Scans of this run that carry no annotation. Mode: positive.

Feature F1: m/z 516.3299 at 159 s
ProductMz, Relative intensity (%)
133.086, 8
176.094, 5
177.112, 15
217.108, 7
261.132, 20
267.154, 9
305.161, 12
349.186, 5
373.234, 5
412.232, 5
499.275, 100
500.275, 30
501.277, 8
513.600, 5

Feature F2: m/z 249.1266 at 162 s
ProductMz, Relative intensity (%)
115.052, 50
128.062, 37
129.071, 64
141.069, 41
143.110, 34
145.062, 22
159.080, 42
161.091, 29
185.043, 41
187.075, 100
204.079, 31
219.100, 39
221.113, 44
231.103, 33

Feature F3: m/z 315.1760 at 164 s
ProductMz, Relative intensity (%)
105.033, 23
107.048, 13
128.060, 12
129.067, 10
149.058, 32
194.075, 15
205.098, 12
211.076, 32
225.089, 16
237.093, 19
279.138, 100
280.141, 26
297.146, 20
313.159, 12

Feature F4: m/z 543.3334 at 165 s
ProductMz, Relative intensity (%)
99.045, 40
111.043, 54
133.088, 74
137.057, 43
155.072, 47
167.070, 65
177.110, 100
181.051, 99
217.107, 59
219.102, 59
261.135, 47
287.147, 57
305.165, 60
349.189, 43

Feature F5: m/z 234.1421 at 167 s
ProductMz, Relative intensity (%)
99.044, 6
99.076, 8
111.043, 12
129.072, 7
155.070, 18
173.080, 39
174.087, 7
175.108, 7
196.086, 7
197.123, 7
199.097, 13
214.069, 9
217.105, 100
218.110, 16

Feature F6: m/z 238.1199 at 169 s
ProductMz, Relative intensity (%)
103.054, 40
120.081, 100
121.083, 35
139.062, 17
155.057, 16
164.075, 17
166.086, 65
173.096, 18
181.086, 17
186.930, 17
192.103, 62
193.106, 33
203.071, 18
219.061, 29

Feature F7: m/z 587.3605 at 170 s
ProductMz, Relative intensity (%)
133.085, 70
134.091, 37
177.113, 69
181.051, 38
197.081, 57
239.155, 37
288.154, 36
305.159, 100
313.083, 37
327.187, 39
331.173, 42
349.184, 40
437.239, 62
543.298, 36

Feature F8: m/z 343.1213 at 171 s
ProductMz, Relative intensity (%)
105.033, 9
140.047, 7
155.071, 8
163.075, 14
181.049, 100
182.051, 10
199.064, 7
297.194, 5
325.092, 14
326.092, 5

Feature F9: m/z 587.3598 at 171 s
ProductMz, Relative intensity (%)
109.031, 43
133.085, 62
134.089, 43
145.080, 43
153.056, 41
177.114, 100
221.133, 45
239.150, 43
258.061, 47
287.148, 52
349.192, 57
393.209, 79
437.236, 64
499.279, 65

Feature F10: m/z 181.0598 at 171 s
ProductMz, Relative intensity (%)
95.010, 54
97.967, 24
101.099, 28
109.099, 24
121.104, 26
123.009, 27
125.099, 26
127.050, 26
138.028, 51
144.984, 25
153.055, 100
159.973, 25
165.093, 25
171.066, 26

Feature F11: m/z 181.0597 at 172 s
ProductMz, Relative intensity (%)
105.031, 31
109.028, 27
110.038, 38
118.946, 35
121.102, 31
123.009, 30
125.059, 32
138.035, 33
139.033, 28
153.053, 100
155.060, 25
166.032, 28
171.067, 49
179.114, 26

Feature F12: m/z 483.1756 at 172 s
ProductMz, Relative intensity (%)
93.033, 7
110.034, 7
137.060, 10
151.039, 18
153.055, 9
181.048, 100
182.054, 13
199.061, 16
231.064, 13
239.089, 11
283.144, 8
325.095, 19
343.104, 22
372.662, 9

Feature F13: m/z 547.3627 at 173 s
ProductMz, Relative intensity (%)
110.068, 9
133.086, 100
134.087, 12
175.095, 10
177.112, 39
178.117, 11
221.140, 11
239.151, 13
265.165, 22
301.106, 15
309.192, 22
415.014, 8
441.266, 9
503.303, 15

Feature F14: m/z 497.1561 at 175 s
ProductMz, Relative intensity (%)
138.033, 5
140.048, 5
153.053, 14
181.049, 100
182.050, 11
199.060, 15
325.092, 15
327.097, 4
343.102, 26

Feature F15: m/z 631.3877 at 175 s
ProductMz, Relative intensity (%)
133.085, 100
153.056, 38
155.072, 79
181.048, 66
217.113, 38
221.136, 58
261.137, 70
305.162, 82
349.187, 82
411.219, 51
437.230, 46
481.260, 49
482.269, 41
499.275, 50

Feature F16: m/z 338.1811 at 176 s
ProductMz, Relative intensity (%)
133.102, 34
134.085, 34
162.072, 39
165.126, 34
186.086, 34
209.162, 34
212.102, 43
230.114, 36
246.151, 33
327.173, 100
327.674, 61
328.173, 39
335.178, 41
335.668, 36

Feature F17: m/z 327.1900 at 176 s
ProductMz, Relative intensity (%)
107.070, 19
111.044, 7
111.119, 5
123.079, 7
125.097, 8
133.088, 5
153.098, 5
163.133, 100
164.136, 22
185.114, 6
263.155, 5
267.267, 9
285.276, 21
316.682, 5

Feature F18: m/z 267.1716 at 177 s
ProductMz, Relative intensity (%)
106.052, 40
119.054, 44
153.091, 64
168.996, 40
182.106, 67
184.109, 42
185.073, 40
186.102, 82
188.095, 58
194.092, 44
219.087, 67
247.085, 44
247.129, 75
265.146, 100

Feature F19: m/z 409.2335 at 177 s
ProductMz, Relative intensity (%)
113.027, 13
129.024, 13
131.037, 14
147.032, 18
175.066, 17
193.074, 13
219.091, 14
227.159, 12
246.838, 12
247.086, 100
248.091, 35
265.096, 38
266.100, 14
363.207, 21

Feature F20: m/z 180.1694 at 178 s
ProductMz, Relative intensity (%)
100.990, 6
107.070, 59
108.072, 6
119.054, 9
126.043, 13
127.009, 6
145.017, 10
154.076, 33
157.051, 9
163.028, 8
163.133, 100
164.136, 4
175.065, 8

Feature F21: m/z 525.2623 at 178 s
ProductMz, Relative intensity (%)
122.035, 13
133.066, 13
137.058, 100
138.063, 17
163.075, 21
181.048, 24
267.158, 12
295.136, 13
327.159, 79
328.161, 15
343.105, 30
345.169, 27
365.135, 65
366.129, 14

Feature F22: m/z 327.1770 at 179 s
ProductMz, Relative intensity (%)
107.069, 26
137.059, 6
145.120, 5
155.990, 6
163.076, 10
163.132, 100
164.137, 9
165.135, 5
207.104, 9
249.152, 6
281.132, 6
285.280, 16
286.282, 7
303.079, 6

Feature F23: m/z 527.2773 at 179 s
ProductMz, Relative intensity (%)
98.987, 11
133.062, 14
137.059, 30
145.061, 13
181.052, 17
223.135, 13
227.125, 12
245.138, 28
260.112, 11
267.158, 100
282.126, 11
365.134, 55
367.087, 14
412.180, 12

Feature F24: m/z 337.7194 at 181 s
ProductMz, Relative intensity (%)
133.085, 13
144.076, 13
166.093, 12
188.100, 13
210.112, 18
221.137, 10
276.154, 12
277.097, 10
318.196, 29
318.700, 17
327.210, 11
329.187, 100
329.688, 35
330.190, 8

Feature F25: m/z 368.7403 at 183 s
ProductMz, Relative intensity (%)
133.086, 14
177.112, 16
218.127, 19
219.122, 14
236.138, 70
241.138, 12
263.148, 15
285.159, 12
296.156, 19
360.207, 100
360.709, 28
361.211, 15
366.136, 12
367.210, 20

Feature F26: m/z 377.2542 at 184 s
ProductMz, Relative intensity (%)
133.087, 15
177.090, 19
196.105, 10
205.087, 9
221.116, 14
263.146, 14
349.183, 9
357.161, 9
360.208, 47
360.707, 25
368.721, 32
369.220, 23
371.196, 100
371.700, 47

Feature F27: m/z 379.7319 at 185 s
ProductMz, Relative intensity (%)
150.069, 10
171.102, 9
248.140, 84
252.131, 13
285.160, 10
296.151, 11
303.145, 11
360.206, 17
360.702, 23
368.720, 29
369.220, 12
371.198, 100
371.697, 37
372.201, 17

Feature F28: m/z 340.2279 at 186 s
ProductMz, Relative intensity (%)
105.032, 14
124.083, 14
133.086, 88
146.094, 15
155.098, 39
163.075, 43
168.105, 11
177.112, 100
178.116, 12
199.126, 29
221.139, 87
243.152, 24
265.166, 31
338.106, 10

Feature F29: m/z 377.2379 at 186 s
ProductMz, Relative intensity (%)
97.100, 10
125.094, 9
126.100, 7
128.065, 4
137.057, 6
171.102, 100
172.105, 16
185.115, 6
189.112, 82
190.114, 7
248.138, 32
285.093, 4

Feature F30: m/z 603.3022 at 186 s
ProductMz, Relative intensity (%)
209.049, 35
210.052, 7
227.059, 30
228.062, 8
245.070, 25
263.081, 20
264.082, 4
415.164, 100
416.167, 25
417.165, 7
419.158, 4
433.173, 5
434.173, 5

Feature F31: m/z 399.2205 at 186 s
ProductMz, Relative intensity (%)
116.963, 4
185.117, 9
193.071, 4
193.135, 4
211.094, 100
212.094, 15
217.088, 4
239.085, 6
239.090, 5
383.158, 12

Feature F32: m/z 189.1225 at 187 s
ProductMz, Relative intensity (%)
77.948, 7
97.102, 13
107.084, 32
117.069, 11
125.096, 100
126.100, 13
135.080, 18
143.054, 7
143.108, 10
147.053, 10
154.098, 7
167.979, 8
171.101, 81
172.105, 16

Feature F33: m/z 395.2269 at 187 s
ProductMz, Relative intensity (%)
111.042, 65
113.060, 47
131.072, 43
164.077, 63
187.011, 47
208.097, 71
225.075, 47
252.127, 53
261.133, 45
304.139, 55
305.161, 57
347.159, 45
349.187, 78
393.198, 100

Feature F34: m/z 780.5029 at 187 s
ProductMz, Relative intensity (%)
99.042, 11
111.041, 16
125.060, 17
177.111, 28
181.046, 10
261.130, 9
303.141, 9
331.184, 10
477.231, 11
522.723, 13
606.275, 11
763.434, 100
764.427, 43
765.461, 14

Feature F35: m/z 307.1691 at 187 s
ProductMz, Relative intensity (%)
101.059, 88
123.083, 96
182.109, 96
205.079, 80
228.149, 80
252.202, 80
267.084, 100
283.025, 84
291.130, 76
305.134, 72
305.183, 84

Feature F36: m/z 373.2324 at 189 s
ProductMz, Relative intensity (%)
133.086, 48
166.089, 20
177.111, 54
188.100, 49
210.116, 37
211.171, 42
221.139, 28
232.130, 21
243.153, 24
265.161, 23
362.223, 100
362.725, 79
370.734, 39
371.234, 23

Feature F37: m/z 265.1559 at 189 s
ProductMz, Relative intensity (%)
101.063, 50
128.063, 72
129.063, 48
155.107, 46
159.111, 42
167.104, 62
193.995, 54
205.083, 48
209.117, 100
217.047, 46
229.150, 42
231.136, 44
250.135, 52
263.129, 56

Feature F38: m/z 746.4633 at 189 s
ProductMz, Relative intensity (%)
130.084, 69
134.087, 69
181.051, 69
188.081, 75
229.044, 69
265.171, 75
281.042, 69
389.725, 69
464.804, 72
501.203, 100
521.801, 81
566.301, 75
631.598, 69
742.485, 69

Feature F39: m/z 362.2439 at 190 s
ProductMz, Relative intensity (%)
102.067, 17
105.030, 20
124.079, 24
133.086, 41
155.072, 14
155.099, 30
163.075, 100
164.080, 39
177.112, 63
221.139, 79
243.149, 23
326.234, 35
344.243, 16
345.135, 17

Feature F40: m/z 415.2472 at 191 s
ProductMz, Relative intensity (%)
133.085, 50
177.112, 23
219.121, 17
230.116, 20
252.126, 15
274.143, 27
296.151, 17
307.171, 21
393.209, 28
404.232, 100
404.733, 59
405.234, 33
412.745, 55
413.251, 39

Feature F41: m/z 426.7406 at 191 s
ProductMz, Relative intensity (%)
185.115, 22
224.119, 19
230.117, 30
252.128, 37
265.139, 40
267.121, 26
346.062, 20
415.226, 100
415.727, 26
416.233, 20
423.735, 47
424.226, 39
424.706, 27
425.240, 25

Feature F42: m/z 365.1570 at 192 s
ProductMz, Relative intensity (%)
99.042, 60
110.074, 62
111.016, 60
140.969, 60
181.083, 48
205.050, 60
211.070, 45
267.088, 100
272.112, 45
286.286, 69
314.087, 48
321.212, 48
328.198, 55
363.146, 60

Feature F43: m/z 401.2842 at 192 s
ProductMz, Relative intensity (%)
133.086, 14
177.112, 6
185.115, 11
188.099, 6
210.116, 6
287.175, 6
384.234, 29
384.739, 8
392.748, 67
393.247, 30
393.753, 7
395.226, 100
395.727, 30
396.234, 6

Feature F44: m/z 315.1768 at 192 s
ProductMz, Relative intensity (%)
103.055, 7
105.033, 10
105.071, 16
107.048, 100
108.051, 10
133.064, 45
134.066, 5
145.061, 4
149.060, 19
191.105, 10
275.084, 4
289.998, 5
298.211, 5

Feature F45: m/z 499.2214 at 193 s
ProductMz, Relative intensity (%)
181.050, 100
210.123, 69
240.143, 80
275.097, 63
283.144, 69
287.153, 63
294.122, 69
307.149, 63
419.119, 66
431.286, 63
450.256, 63
461.655, 69
465.271, 66
467.753, 77

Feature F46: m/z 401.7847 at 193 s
ProductMz, Relative intensity (%)
133.086, 26
177.110, 22
185.117, 11
210.119, 13
232.132, 19
239.089, 12
384.232, 55
384.734, 16
391.237, 11
392.748, 82
393.209, 12
393.250, 38
395.227, 100
395.727, 25

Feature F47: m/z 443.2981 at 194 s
ProductMz, Relative intensity (%)
227.105, 9
291.123, 10
349.189, 11
404.229, 9
426.246, 41
426.749, 23
434.760, 83
435.220, 11
435.262, 34
435.761, 13
436.268, 16
437.236, 100
437.741, 48
438.240, 10

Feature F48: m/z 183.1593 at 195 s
ProductMz, Relative intensity (%)
97.971, 7
105.067, 8
118.043, 7
119.086, 12
125.056, 11
141.956, 10
144.002, 8
154.115, 7
155.068, 8
155.104, 8
156.138, 100
157.142, 20
163.030, 7
181.051, 10

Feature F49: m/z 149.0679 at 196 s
ProductMz, Relative intensity (%)
105.034, 100
106.037, 14
119.054, 7
119.089, 6
130.007, 9

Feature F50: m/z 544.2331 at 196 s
ProductMz, Relative intensity (%)
153.056, 20
154.061, 13
177.110, 9
181.050, 100
182.054, 15
185.080, 18
199.060, 20
200.063, 9
233.077, 12
250.146, 13
325.091, 10
337.105, 23
343.099, 29
344.104, 17

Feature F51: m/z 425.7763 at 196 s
ProductMz, Relative intensity (%)
133.085, 15
177.113, 12
188.103, 9
232.137, 9
358.442, 9
392.170, 10
406.244, 14
414.763, 25
415.265, 26
415.763, 24
417.239, 100
417.743, 38
418.242, 18
423.279, 13

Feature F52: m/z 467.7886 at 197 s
ProductMz, Relative intensity (%)
99.045, 15
111.045, 16
133.086, 13
233.080, 13
318.164, 16
363.122, 13
435.219, 14
448.263, 31
456.771, 60
457.277, 41
457.774, 21
459.250, 100
459.751, 54
465.289, 26

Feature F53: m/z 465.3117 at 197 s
ProductMz, Relative intensity (%)
133.088, 14
274.139, 16
283.095, 13
393.220, 15
435.212, 16
448.256, 50
448.760, 19
449.265, 15
456.772, 100
457.277, 44
457.773, 23
458.274, 16
459.252, 96
459.749, 43

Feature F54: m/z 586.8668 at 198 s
ProductMz, Relative intensity (%)
133.086, 34
173.076, 24
305.155, 26
393.209, 29
567.323, 38
567.824, 41
575.843, 20
576.842, 29
577.349, 18
578.319, 100
578.823, 74
584.359, 71
584.858, 42
585.356, 18

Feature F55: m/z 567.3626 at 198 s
ProductMz, Relative intensity (%)
133.082, 100
137.061, 60
147.056, 37
155.067, 51
177.110, 63
207.134, 41
245.142, 41
361.124, 44
448.261, 42
556.311, 73
556.812, 42
564.813, 73
565.317, 44
565.813, 54

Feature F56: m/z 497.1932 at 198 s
ProductMz, Relative intensity (%)
105.071, 9
123.040, 12
125.060, 15
151.038, 100
152.044, 15
153.055, 22
169.049, 37
185.080, 41
253.070, 15
293.107, 15
295.079, 18
297.152, 11
313.094, 43
337.108, 21

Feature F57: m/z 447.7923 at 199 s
ProductMz, Relative intensity (%)
133.085, 33
233.078, 22
254.141, 22
298.167, 18
428.261, 24
436.777, 52
437.273, 30
437.785, 30
439.251, 100
439.754, 41
440.254, 44
445.293, 54
445.791, 18
446.291, 21

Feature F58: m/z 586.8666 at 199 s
ProductMz, Relative intensity (%)
133.084, 58
261.130, 48
349.184, 34
437.236, 49
567.333, 36
575.840, 69
576.353, 36
577.344, 53
578.318, 100
578.823, 51
579.327, 30
579.817, 28
584.361, 87
584.859, 47

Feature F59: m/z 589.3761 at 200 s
ProductMz, Relative intensity (%)
133.085, 57
177.113, 51
382.214, 24
415.256, 27
514.301, 27
545.812, 23
567.328, 30
578.318, 40
578.821, 35
579.322, 27
586.301, 20
586.832, 100
587.338, 79
587.837, 49

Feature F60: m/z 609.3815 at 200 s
ProductMz, Relative intensity (%)
133.085, 27
261.127, 24
393.210, 18
437.237, 28
589.346, 32
597.855, 47
598.360, 62
598.867, 28
600.333, 100
600.838, 50
601.330, 30
606.369, 20
606.874, 41
607.370, 19

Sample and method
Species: Homo sapiens
Mass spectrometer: maXis
Sample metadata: material: skin swab
Title: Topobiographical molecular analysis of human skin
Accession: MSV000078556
